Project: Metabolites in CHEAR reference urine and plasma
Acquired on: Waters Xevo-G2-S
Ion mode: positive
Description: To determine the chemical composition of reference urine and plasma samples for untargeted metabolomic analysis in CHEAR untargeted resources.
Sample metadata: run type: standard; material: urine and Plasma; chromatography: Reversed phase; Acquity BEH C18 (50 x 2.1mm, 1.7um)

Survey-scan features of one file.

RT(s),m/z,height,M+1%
428,284.907,2.4e3,-
428,266.950,7.0e2,-
428,132.035,6.6e2,-
428,142.987,6.3e2,-
429,225.910,6.5e2,-
429,358.185,5.6e2,-
429,252.214,5.4e2,-
430,122.552,1.1e3,-
430,146.982,8.4e2,-
431,174.954,1.2e3,-
431,408.364,8.4e2,-
431,194.117,5.5e2,-
432,364.337,1.6e3,-
432,350.330,1.2e3,-
432,118.082,1.1e3,-
432,399.260,8.4e2,-
432,266.925,6.5e2,-
432,408.381,5.7e2,-
433,284.912,3.0e3,-
433,158.957,1.3e3,-
433,350.319,8.6e2,-
433,112.519,6.2e2,-
434,186.981,1.9e3,-
434,399.249,1.0e3,-
434,766.549,6.4e2,-
435,750.539,1.2e3,-
435,766.532,6.6e2,-
435,110.019,6.3e2,-
435,332.331,5.8e2,-
435,176.958,5.6e2,-
436,662.485,6.8e3,47
436,706.520,2.4e3,47
436,634.491,2.4e3,-
436,590.396,2.2e3,-
436,678.502,2.0e3,-
436,722.511,1.9e3,-
436,618.424,1.9e3,-
436,662.448,1.9e3,-
436,683.431,1.7e3,-
436,551.340,1.5e3,-
436,679.453,1.3e3,26
436,706.480,1.3e3,-
436,706.541,1.1e3,-
436,414.179,8.3e2,-
436,140.998,7.9e2,-
436,176.947,7.8e2,-
436,684.412,6.9e2,-
436,727.471,6.7e2,-
436,684.443,6.2e2,-
436,727.444,5.6e2,-
437,634.452,1.2e4,29
437,590.424,1.1e4,-
437,442.344,4.7e3,25
437,595.380,4.3e3,35
437,546.402,4.2e3,-
437,678.484,3.3e3,51
437,122.546,2.9e3,-
437,590.452,2.8e3,-
437,591.441,2.5e3,-
437,706.509,1.8e3,-
437,640.407,1.8e3,-
437,595.412,1.6e3,21
437,507.340,1.6e3,-
437,591.412,1.5e3,-
437,284.898,1.4e3,-
437,639.381,1.4e3,25
437,683.450,1.4e3,-
437,419.278,1.3e3,-
437,266.935,1.2e3,17
437,619.486,1.1e3,-
437,635.486,8.9e2,-
437,503.365,8.3e2,-
437,182.982,8.0e2,-
437,635.422,5.9e2,-
437,611.352,5.8e2,-
437,372.262,5.8e2,-
437,463.326,5.5e2,-
437,722.532,5.5e2,-
437,636.472,5.3e2,-
438,486.377,7.8e3,22
438,618.458,7.7e3,-
438,634.457,7.4e3,46
438,442.351,5.5e3,-
438,574.435,5.0e3,37
438,398.326,4.7e3,23
438,530.401,4.6e3,-
438,112.017,3.9e3,-
438,530.429,1.9e3,-
438,502.370,1.8e3,-
438,530.380,1.5e3,-
438,662.513,1.4e3,44
438,619.448,1.4e3,-
438,486.405,1.3e3,-
438,280.096,1.2e3,-
438,442.323,8.7e2,-
438,639.446,6.2e2,-
439,463.301,2.4e3,-
439,507.315,1.6e3,-
439,722.503,1.0e3,-
439,394.250,9.3e2,-
